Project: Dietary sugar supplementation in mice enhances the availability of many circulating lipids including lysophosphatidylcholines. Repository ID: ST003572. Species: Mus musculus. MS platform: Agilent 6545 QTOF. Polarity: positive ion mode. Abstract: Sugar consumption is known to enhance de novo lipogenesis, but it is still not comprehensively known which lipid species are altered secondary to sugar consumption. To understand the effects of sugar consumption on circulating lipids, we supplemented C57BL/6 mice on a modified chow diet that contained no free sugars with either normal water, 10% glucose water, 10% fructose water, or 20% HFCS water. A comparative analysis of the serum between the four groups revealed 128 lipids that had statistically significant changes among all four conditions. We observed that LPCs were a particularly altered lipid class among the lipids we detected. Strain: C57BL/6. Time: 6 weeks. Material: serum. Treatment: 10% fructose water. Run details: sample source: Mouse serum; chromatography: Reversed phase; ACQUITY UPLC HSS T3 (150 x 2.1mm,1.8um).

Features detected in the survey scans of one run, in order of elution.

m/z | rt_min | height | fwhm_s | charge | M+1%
513.3 | 15.45 | 2.9e2 | 5 | - | -
613.5 | 15.45 | 2.6e2 | 4 | - | -
768.6 | 15.48 | 4.2e2 | 8 | - | -
804.6 | 15.49 | 9.0e2 | 9 | 1 | 65
892.5 | 15.49 | 3.7e2 | 10 | - | -
502.4 | 15.50 | 1.0e3 | 6 | 1 | 41
542.4 | 15.51 | 9.1e2 | 6 | - | -
464.4 | 15.53 | 4.2e2 | 4 | - | -
551.5 | 15.54 | 7.8e2 | 5 | - | -
486.4 | 15.55 | 6.7e2 | 5 | - | -
286.9 | 15.55 | 4.0e2 | 4 | - | -
936.6 | 15.56 | 3.1e2 | 3 | - | -
704.5 | 15.56 | 3.0e2 | 7 | - | -
833.6 | 15.63 | 3.0e2 | 4 | - | -
708.5 | 15.64 | 4.4e2 | 4 | - | -
430.4 | 15.66 | 4.3e2 | 17 | - | -
660.5 | 15.66 | 3.4e2 | 25 | - | -
832.6 | 15.67 | 5.4e2 | 5 | - | -
740.6 | 15.68 | 4.6e2 | 7 | - | -
834.6 | 15.68 | 2.5e2 | 6 | - | -
744.5 | 15.68 | 6.2e2 | 6 | - | -
718.6 | 15.68 | 3.0e2 | 2 | - | -
778.5 | 15.69 | 5.4e2 | 9 | 1 | 55
744.6 | 15.72 | 8.1e2 | 6 | - | -
672.4 | 15.72 | 2.8e2 | 7 | - | -
445.4 | 15.73 | 5.9e2 | 16 | - | -
901.5 | 15.73 | 3.1e2 | 4 | - | -
793.5 | 15.73 | 3.8e2 | 4 | - | -
766.5 | 15.73 | 3.2e2 | 15 | - | -
864.5 | 15.73 | 2.8e2 | 8 | - | -
794.6 | 15.74 | 5.3e2 | 12 | - | -
745.6 | 15.74 | 4.3e2 | 9 | - | -
440.4 | 15.74 | 3.9e2 | 4 | - | -
777.6 | 15.75 | 3.8e2 | 7 | - | -
928.5 | 15.76 | 4.1e2 | 9 | - | -
816.6 | 15.76 | 3.2e2 | 2 | - | -
777.1 | 15.77 | 3.3e2 | 3 | - | -
864.6 | 15.78 | 1.1e3 | 6 | 1 | 54
939.0 | 15.78 | 5.4e2 | 12 | - | -
965.5 | 15.78 | 4.7e2 | 13 | - | -
933.5 | 15.78 | 4.1e2 | 5 | - | -
889.5 | 15.78 | 3.3e2 | 9 | - | -
929.6 | 15.78 | 5.0e2 | 5 | - | -
890.6 | 15.78 | 3.9e2 | 16 | - | -
1261.3 | 15.80 | 3.3e2 | 4 | - | -
1331.8 | 15.80 | 2.9e2 | 5 | - | -
184.1 | 15.81 | 7.7e2 | 8 | - | -
1265.8 | 15.81 | 5.4e2 | 4 | - | -
651.5 | 15.81 | 4.9e2 | 6 | - | -
1260.8 | 15.81 | 3.3e2 | 5 | - | -
818.1 | 15.82 | 1.3e3 | 6 | - | -
1341.8 | 15.82 | 5.9e2 | 7 | - | -
1624.1 | 15.82 | 5.0e2 | 4 | - | -
911.6 | 15.82 | 4.4e2 | 5 | - | -
1265.3 | 15.82 | 4.3e2 | 5 | - | -
1274.3 | 15.82 | 3.7e2 | 6 | - | -
826.0 | 15.82 | 3.5e2 | 4 | - | -
1221.3 | 15.82 | 3.1e2 | 3 | - | -
893.5 | 15.82 | 3.0e2 | 6 | - | -
1634.6 | 15.83 | 1.1e3 | 6 | 1 | 74
817.6 | 15.83 | 1.0e3 | 7 | 1 | 69
928.6 | 15.83 | 8.7e2 | 5 | - | -
1330.8 | 15.83 | 6.5e2 | 6 | - | -
1266.3 | 15.83 | 5.9e2 | 6 | - | -
776.6 | 15.83 | 4.6e2 | 6 | - | -
1330.3 | 15.83 | 4.5e2 | 5 | 1 | 122
1623.6 | 15.83 | 3.6e2 | 3 | 1 | 79
1273.8 | 15.83 | 3.5e2 | 3 | - | -
1220.8 | 15.83 | 3.5e2 | 4 | - | -
1320.3 | 15.83 | 3.3e2 | 5 | - | -
784.6 | 15.83 | 3.2e2 | 6 | - | -
850.6 | 15.83 | 6.9e2 | 9 | 1 | 52
936.6 | 15.83 | 3.0e2 | 13 | - | -
318.3 | 15.84 | 5.7e2 | 4 | - | -
928.0 | 15.84 | 5.5e2 | 8 | - | -
1319.8 | 15.84 | 4.2e2 | 6 | - | -
1342.3 | 15.84 | 3.9e2 | 7 | - | -
748.5 | 15.84 | 3.2e2 | 5 | - | -
898.5 | 15.85 | 7.8e2 | 11 | - | -
706.5 | 15.85 | 4.1e2 | 8 | - | -
892.5 | 15.86 | 4.9e2 | 25 | - | -
927.5 | 15.86 | 4.5e2 | 11 | - | -
1026.5 | 15.87 | 1.4e3 | 12 | 1 | 57
964.5 | 15.87 | 7.9e2 | 12 | - | -
886.5 | 15.88 | 1.5e3 | 11 | 1 | 53
1049.5 | 15.88 | 4.8e2 | 14 | - | -
938.5 | 15.88 | 4.7e2 | 12 | - | -
1032.5 | 15.88 | 3.3e2 | 6 | - | -
771.6 | 15.88 | 3.5e2 | 8 | - | -
981.5 | 15.89 | 3.4e2 | 5 | - | -
1048.5 | 15.90 | 7.2e2 | 13 | - | -
888.5 | 15.90 | 7.0e2 | 12 | - | -
566.5 | 15.90 | 4.0e2 | 5 | - | -
552.5 | 15.91 | 1.0e3 | 6 | 1 | 55
465.4 | 15.91 | 9.7e2 | 5 | - | -
487.4 | 15.92 | 5.2e2 | 5 | - | -
792.6 | 15.92 | 4.0e2 | 8 | - | -
440.4 | 15.92 | 3.3e2 | 5 | - | -
199.0 | 15.93 | 5.3e2 | 12 | - | -
716.4 | 15.93 | 3.8e2 | 21 | - | -
764.6 | 15.93 | 3.5e2 | 5 | - | -
842.6 | 15.93 | 3.9e2 | 8 | - | -
445.4 | 15.94 | 6.0e2 | 7 | - | -
842.1 | 15.95 | 6.3e2 | 8 | - | -
805.6 | 15.95 | 4.1e2 | 3 | - | -
577.5 | 15.96 | 3.7e2 | 4 | - | -
672.4 | 15.96 | 3.1e2 | 3 | - | -
716.6 | 15.97 | 7.3e2 | 7 | 1 | 48
841.6 | 15.97 | 6.0e2 | 8 | - | -
660.5 | 15.97 | 4.5e2 | 15 | - | -
772.5 | 15.97 | 4.5e2 | 4 | - | -
1031.5 | 15.97 | 4.2e2 | 6 | - | -
850.3 | 15.97 | 3.9e2 | 3 | - | -
794.6 | 15.97 | 3.0e2 | 6 | - | -
835.6 | 15.97 | 1.4e3 | 6 | - | -
852.7 | 15.97 | 3.9e2 | 10 | - | -
922.6 | 15.98 | 1.1e3 | 7 | - | -
870.5 | 15.98 | 1.0e3 | 7 | 1 | 67
939.5 | 15.98 | 9.0e2 | 8 | 1 | 58
1052.5 | 15.98 | 5.0e2 | 6 | 1 | 63
760.5 | 15.98 | 4.4e2 | 57 | - | -
1030.5 | 15.99 | 6.6e2 | 7 | - | -
242.9 | 16.00 | 7.3e2 | 9 | - | -
1074.5 | 16.00 | 3.3e2 | 3 | - | -
751.6 | 16.00 | 3.1e2 | 2 | - | -
923.6 | 16.01 | 7.2e2 | 8 | - | -
855.1 | 16.01 | 4.2e2 | 4 | - | -
990.5 | 16.01 | 2.9e2 | 2 | - | -
220.9 | 16.02 | 7.1e2 | 11 | - | -
704.5 | 16.02 | 2.9e2 | 2 | - | -
264.9 | 16.03 | 4.2e2 | 8 | - | -
484.4 | 16.03 | 3.7e2 | 17 | - | -
754.5 | 16.05 | 4.0e2 | 11 | - | -
1107.5 | 16.07 | 4.6e2 | 3 | - | -
1085.5 | 16.09 | 5.1e2 | 7 | 1 | 74
440.4 | 16.09 | 2.9e2 | 3 | - | -
729.6 | 16.10 | 1.6e3 | 5 | 1 | 50
429.4 | 16.10 | 1.6e3 | 8 | - | -
925.5 | 16.10 | 1.2e3 | 5 | 1 | 69
283.3 | 16.10 | 8.7e2 | 22 | - | -
792.6 | 16.11 | 1.6e3 | 6 | - | -
890.6 | 16.11 | 9.7e2 | 6 | - | -
770.6 | 16.11 | 9.2e2 | 5 | 1 | 36
703.6 | 16.11 | 7.3e2 | 5 | - | -
931.6 | 16.11 | 3.0e2 | 5 | - | -
625.6 | 16.12 | 4.9e2 | 7 | - | -
836.6 | 16.12 | 4.9e2 | 17 | - | -
369.4 | 16.12 | 2.8e2 | 3 | - | -
616.5 | 16.12 | 5.1e2 | 15 | - | -
757.6 | 16.12 | 3.2e2 | 3 | - | -
430.4 | 16.13 | 5.8e2 | 15 | - | -
936.6 | 16.13 | 3.1e2 | 14 | - | -
704.5 | 16.13 | 3.1e2 | 4 | - | -
858.6 | 16.14 | 9.9e2 | 9 | - | -
1669.1 | 16.16 | 8.0e2 | 6 | 1 | 122
184.1 | 16.17 | 1.2e3 | 8 | - | -
766.5 | 16.17 | 7.1e2 | 9 | - | -
1589.1 | 16.17 | 5.2e2 | 7 | - | -
883.7 | 16.17 | 2.9e2 | 5 | - | -
826.6 | 16.17 | 1.2e3 | 8 | 1 | 50
859.6 | 16.17 | 5.1e2 | 10 | - | -
1614.1 | 16.17 | 3.8e2 | 3 | 1 | 93
1691.1 | 16.18 | 4.1e2 | 5 | 1 | 119
851.6 | 16.18 | 3.7e2 | 4 | - | -
840.6 | 16.21 | 1.4e3 | 8 | 1 | 61
793.6 | 16.21 | 1.1e3 | 10 | - | -
794.1 | 16.21 | 1.1e3 | 7 | - | -
1195.8 | 16.21 | 1.0e3 | 4 | 1 | 55
1259.8 | 16.21 | 3.1e2 | 3 | - | -
1195.3 | 16.22 | 7.5e2 | 3 | - | -
1586.1 | 16.22 | 1.2e3 | 4 | 1 | 96
1196.3 | 16.22 | 1.1e3 | 4 | - | -
1591.1 | 16.22 | 4.5e2 | 13 | - | -
1259.3 | 16.22 | 4.3e2 | 4 | - | -
385.3 | 16.24 | 9.5e2 | 5 | - | -
1024.5 | 16.24 | 4.4e2 | 3 | - | -
855.6 | 16.24 | 3.8e2 | 7 | - | -
754.5 | 16.24 | 3.1e2 | 4 | - | -
828.6 | 16.25 | 1.3e3 | 7 | - | -
1002.5 | 16.25 | 8.9e2 | 6 | 1 | 50
862.5 | 16.25 | 7.8e2 | 6 | 1 | 60
332.3 | 16.25 | 3.8e2 | 4 | - | -
890.5 | 16.26 | 1.0e3 | 6 | 1 | 35
940.5 | 16.26 | 4.5e2 | 5 | - | -
863.6 | 16.27 | 9.8e2 | 6 | 1 | 52
817.6 | 16.27 | 7.6e2 | 6 | 1 | 74
625.6 | 16.27 | 2.8e2 | 4 | - | -
1612.1 | 16.27 | 2.5e2 | 5 | - | -
885.5 | 16.27 | 1.0e3 | 5 | 1 | 60
818.1 | 16.27 | 7.9e2 | 7 | - | -
705.6 | 16.27 | 4.0e2 | 7 | - | -
484.4 | 16.27 | 3.6e2 | 17 | - | -
821.6 | 16.28 | 8.7e2 | 8 | - | -
880.6 | 16.29 | 9.8e2 | 7 | 1 | 57
723.5 | 16.29 | 8.2e2 | 2 | 1 | 55
915.5 | 16.29 | 6.9e2 | 6 | - | -
1006.5 | 16.29 | 4.6e2 | 7 | - | -
908.5 | 16.30 | 3.7e2 | 5 | - | -
846.5 | 16.31 | 1.1e3 | 6 | 1 | 47
807.1 | 16.31 | 3.8e2 | 6 | - | -
522.6 | 16.31 | 2.9e2 | 5 | - | -
898.6 | 16.31 | 9.3e2 | 7 | 1 | 55
1197.3 | 16.31 | 3.9e2 | 6 | - | -
822.6 | 16.31 | 3.1e2 | 6 | - | -
793.1 | 16.32 | 8.8e2 | 6 | - | -
1562.1 | 16.32 | 4.8e2 | 7 | - | -
795.6 | 16.32 | 3.5e2 | 6 | - | -
738.5 | 16.32 | 3.2e2 | 3 | - | -
704.5 | 16.32 | 3.0e2 | 10 | - | -
806.1 | 16.33 | 1.2e3 | 8 | - | -
1196.8 | 16.33 | 4.5e2 | 3 | - | -
1589.1 | 16.34 | 9.2e2 | 6 | 1 | 85
748.5 | 16.34 | 5.2e2 | 18 | - | -
1482.1 | 16.34 | 4.1e2 | 3 | - | -
520.5 | 16.34 | 3.4e2 | 4 | - | -
1184.8 | 16.35 | 1.0e3 | 7 | - | -
1171.8 | 16.35 | 6.6e2 | 8 | - | -
1171.3 | 16.35 | 5.8e2 | 7 | - | -
790.5 | 16.36 | 1.2e3 | 6 | 1 | 58
1184.3 | 16.36 | 9.3e2 | 7 | 1 | 97
682.6 | 16.36 | 7.2e2 | 7 | 1 | 53
722.5 | 16.36 | 4.9e2 | 9 | - | -
1227.8 | 16.36 | 3.2e2 | 4 | - | -
1480.1 | 16.36 | 9.4e2 | 5 | 1 | 82
1563.1 | 16.36 | 7.1e2 | 9 | - | -
795.1 | 16.36 | 4.6e2 | 8 | - | -
1193.3 | 16.36 | 4.3e2 | 6 | - | -
1606.1 | 16.36 | 3.1e2 | 3 | - | -
184.1 | 16.37 | 1.4e3 | 9 | - | -
1172.3 | 16.37 | 6.1e2 | 11 | - | -
1185.8 | 16.37 | 5.3e2 | 7 | - | -
1258.3 | 16.37 | 4.7e2 | 5 | 1 | 76
859.7 | 16.37 | 2.7e2 | 5 | - | -
798.5 | 16.38 | 8.5e2 | 11 | - | -
1148.8 | 16.38 | 7.0e2 | 5 | - | -
1563.6 | 16.38 | 4.8e2 | 5 | - | -
1148.3 | 16.38 | 4.6e2 | 4 | 1 | 103
1269.8 | 16.38 | 4.5e2 | 5 | - | -
1247.8 | 16.38 | 3.9e2 | 5 | - | -
842.5 | 16.38 | 3.7e2 | 12 | - | -
1270.3 | 16.38 | 3.0e2 | 3 | - | -
1194.3 | 16.39 | 4.7e2 | 5 | - | -
1201.8 | 16.39 | 4.2e2 | 6 | 1 | 82
1227.3 | 16.39 | 3.5e2 | 4 | - | -
1189.3 | 16.39 | 3.0e2 | 5 | - | -
1538.6 | 16.40 | 1.0e3 | 6 | 1 | 70
958.5 | 16.40 | 3.6e2 | 9 | - | -
891.0 | 16.40 | 3.6e2 | 8 | - | -
704.5 | 16.40 | 2.6e2 | 3 | - | -
1193.8 | 16.41 | 5.3e2 | 5 | - | -
1258.8 | 16.41 | 4.6e2 | 6 | - | -
770.6 | 16.41 | 1.1e3 | 7 | - | -
879.5 | 16.41 | 4.8e2 | 11 | - | -
777.5 | 16.41 | 3.2e2 | 6 | - | -
802.6 | 16.42 | 6.6e2 | 12 | 1 | 61
1202.3 | 16.42 | 4.3e2 | 7 | - | -
838.5 | 16.43 | 1.2e3 | 14 | - | -
978.5 | 16.43 | 1.1e3 | 13 | 1 | 54
1450.8 | 16.44 | 5.2e2 | 7 | 1 | 85
1429.9 | 16.44 | 5.1e2 | 5 | - | -
616.5 | 16.44 | 4.1e2 | 21 | - | -
880.0 | 16.44 | 3.0e2 | 7 | - | -
916.5 | 16.45 | 6.3e2 | 17 | - | -
839.5 | 16.46 | 6.2e2 | 12 | - | -
1173.3 | 16.46 | 4.0e2 | 5 | - | -
1000.5 | 16.47 | 4.5e2 | 16 | - | -
984.5 | 16.47 | 3.1e2 | 4 | - | -
893.5 | 16.49 | 4.0e2 | 19 | - | -
794.1 | 16.50 | 1.2e3 | 10 | 1 | 28
332.3 | 16.51 | 5.0e2 | 5 | - | -
660.5 | 16.51 | 4.2e2 | 10 | - | -
1428.9 | 16.53 | 6.0e2 | 3 | - | -
716.4 | 16.53 | 3.7e2 | 15 | - | -
1542.1 | 16.54 | 6.3e2 | 6 | 1 | 66
864.5 | 16.55 | 7.2e2 | 12 | - | -
842.6 | 16.55 | 5.8e2 | 6 | 1 | 62
828.6 | 16.55 | 5.5e2 | 6 | - | -
764.6 | 16.55 | 5.1e2 | 5 | - | -
763.5 | 16.55 | 4.0e2 | 4 | - | -
718.6 | 16.55 | 3.9e2 | 3 | - | -
983.5 | 16.55 | 3.8e2 | 5 | - | -
1568.2 | 16.55 | 3.2e2 | 2 | - | -
1185.9 | 16.56 | 6.6e2 | 3 | - | -
710.5 | 16.56 | 6.1e2 | 5 | - | -
1172.8 | 16.56 | 5.3e2 | 13 | - | -
1198.4 | 16.56 | 3.8e2 | 2 | - | -
770.6 | 16.56 | 2.8e2 | 7 | - | -
842.6 | 16.56 | 1.6e3 | 8 | 1 | 50
908.6 | 16.56 | 7.6e2 | 3 | - | -
847.6 | 16.56 | 5.5e2 | 10 | - | -
1173.3 | 16.56 | 4.8e2 | 2 | - | -
700.6 | 16.56 | 3.6e2 | 3 | - | -
722.5 | 16.56 | 3.4e2 | 5 | - | -
806.1 | 16.56 | 3.2e2 | 7 | - | -
256.3 | 16.57 | 1.5e3 | 13 | 1 | 24
891.5 | 16.57 | 1.2e3 | 20 | 1 | 81
854.6 | 16.57 | 5.8e2 | 14 | 1 | 57
731.6 | 16.57 | 2.9e2 | 3 | - | -
839.5 | 16.57 | 2.6e2 | 2 | - | -
856.6 | 16.58 | 1.1e3 | 8 | 1 | 63
673.5 | 16.58 | 8.8e2 | 9 | 1 | 54
812.6 | 16.58 | 7.5e2 | 14 | 1 | 65
720.6 | 16.58 | 7.1e2 | 7 | 1 | 39
933.5 | 16.58 | 6.8e2 | 7 | - | -
394.4 | 16.58 | 6.6e2 | 5 | - | -
386.4 | 16.58 | 5.1e2 | 6 | - | -
868.6 | 16.58 | 4.0e2 | 3 | - | -
803.6 | 16.58 | 3.8e2 | 5 | - | -
563.4 | 16.58 | 3.6e2 | 5 | - | -
764.6 | 16.58 | 3.6e2 | 5 | - | -
867.5 | 16.58 | 3.4e2 | 15 | - | -
502.4 | 16.59 | 9.2e2 | 5 | 1 | 45
625.5 | 16.59 | 7.9e2 | 5 | - | -
161.1 | 16.59 | 7.1e2 | 7 | - | -
936.6 | 16.59 | 4.5e2 | 13 | - | -
722.6 | 16.59 | 3.5e2 | 3 | - | -
445.4 | 16.59 | 3.5e2 | 5 | - | -
840.5 | 16.59 | 3.2e2 | 2 | - | -
698.6 | 16.60 | 1.7e3 | 6 | 1 | 57
184.1 | 16.60 | 1.1e3 | 6 | - | -
927.5 | 16.60 | 4.0e2 | 2 | - | -
1087.5 | 16.60 | 2.9e2 | 4 | - | -
619.4 | 16.61 | 1.6e3 | 4 | 1 | 38
338.3 | 16.61 | 1.5e3 | 11 | 1 | 30
846.6 | 16.61 | 1.4e3 | 7 | 1 | 60
726.6 | 16.61 | 1.2e3 | 6 | 1 | 49
159.0 | 16.61 | 1.1e3 | 9 | - | -
220.9 | 16.61 | 7.5e2 | 12 | - | -
641.5 | 16.61 | 6.4e2 | 6 | - | -
716.5 | 16.61 | 5.8e2 | 8 | - | -
934.5 | 16.61 | 5.8e2 | 5 | 1 | 86
479.4 | 16.61 | 5.0e2 | 5 | - | -
582.5 | 16.61 | 8.3e2 | 6 | 1 | 49
704.5 | 16.61 | 6.5e2 | 6 | - | -
930.6 | 16.61 | 4.2e2 | 4 | - | -
733.6 | 16.61 | 3.9e2 | 6 | - | -
778.5 | 16.61 | 3.0e2 | 3 | - | -
690.5 | 16.61 | 2.7e2 | 5 | - | -
280.3 | 16.62 | 1.2e3 | 10 | - | -
199.0 | 16.62 | 1.2e3 | 7 | - | -
795.6 | 16.62 | 5.0e2 | 11 | - | -
860.6 | 16.62 | 3.4e2 | 2 | - | -
175.1 | 16.62 | 3.0e2 | 5 | - | -
774.4 | 16.62 | 3.0e2 | 3 | - | -
838.6 | 16.63 | 7.9e2 | 8 | - | -
383.3 | 16.63 | 7.0e2 | 6 | - | -
626.6 | 16.63 | 3.7e2 | 7 | - | -
775.5 | 16.63 | 3.6e2 | 7 | - | -
773.9 | 16.63 | 3.2e2 | 5 | - | -
744.6 | 16.63 | 2.9e2 | 3 | - | -
371.4 | 16.64 | 8.8e2 | 9 | - | -
558.5 | 16.64 | 5.7e2 | 7 | - | -
749.5 | 16.64 | 5.5e2 | 9 | 1 | 72
385.3 | 16.64 | 4.8e2 | 7 | - | -
730.6 | 16.64 | 3.5e2 | 4 | - | -
774.5 | 16.64 | 3.2e2 | 2 | - | -
700.6 | 16.64 | 2.9e2 | 2 | - | -
836.6 | 16.65 | 1.1e3 | 9 | 1 | 26
756.6 | 16.65 | 4.3e2 | 6 | - | -
788.5 | 16.65 | 1.1e3 | 5 | 1 | 53
1455.9 | 16.65 | 6.3e2 | 5 | 1 | 47
283.3 | 16.66 | 1.5e3 | 13 | - | -
616.5 | 16.66 | 4.6e2 | 27 | - | -
846.5 | 16.67 | 8.0e2 | 8 | - | -
1476.9 | 16.67 | 5.3e2 | 4 | 1 | 87
596.5 | 16.67 | 4.6e2 | 6 | - | -
469.4 | 16.67 | 3.6e2 | 3 | - | -
666.6 | 16.67 | 3.5e2 | 3 | - | -
284.3 | 16.68 | 6.1e2 | 13 | - | -
738.5 | 16.68 | 4.9e2 | 7 | - | -
915.5 | 16.68 | 4.1e2 | 6 | 1 | 75
747.6 | 16.69 | 9.3e2 | 7 | - | -
1454.9 | 16.69 | 7.8e2 | 6 | - | -
660.5 | 16.70 | 3.8e2 | 3 | - | -
535.4 | 16.70 | 3.3e2 | 3 | - | -
515.4 | 16.70 | 3.3e2 | 5 | - | -
898.6 | 16.70 | 4.5e2 | 8 | - | -
569.5 | 16.70 | 3.7e2 | 3 | - | -
876.6 | 16.70 | 2.7e2 | 7 | - | -
842.6 | 16.71 | 5.6e2 | 3 | 1 | 60
1004.5 | 16.71 | 4.8e2 | 22 | - | -
918.6 | 16.71 | 4.0e2 | 4 | - | -
641.6 | 16.72 | 4.0e2 | 2 | - | -
358.3 | 16.73 | 4.2e2 | 3 | - | -
1026.5 | 16.73 | 4.0e2 | 5 | - | -
484.4 | 16.73 | 3.5e2 | 13 | - | -
668.6 | 16.73 | 3.3e2 | 5 | - | -
820.6 | 16.74 | 4.5e2 | 7 | - | -
942.5 | 16.74 | 4.1e2 | 7 | - | -
982.5 | 16.75 | 6.5e2 | 9 | 1 | 53
842.6 | 16.75 | 4.7e2 | 4 | - | -
528.4 | 16.75 | 4.1e2 | 154 | - | -
807.1 | 16.75 | 3.5e2 | 10 | - | -
832.6 | 16.75 | 9.4e2 | 3 | - | -
908.6 | 16.75 | 3.3e2 | 4 | - | -
1005.5 | 16.75 | 3.1e2 | 4 | - | -
819.6 | 16.77 | 1.3e3 | 11 | - | -
841.6 | 16.80 | 3.6e2 | 10 | - | -
789.6 | 16.81 | 4.6e2 | 8 | - | -
820.6 | 16.82 | 5.5e2 | 6 | - | -
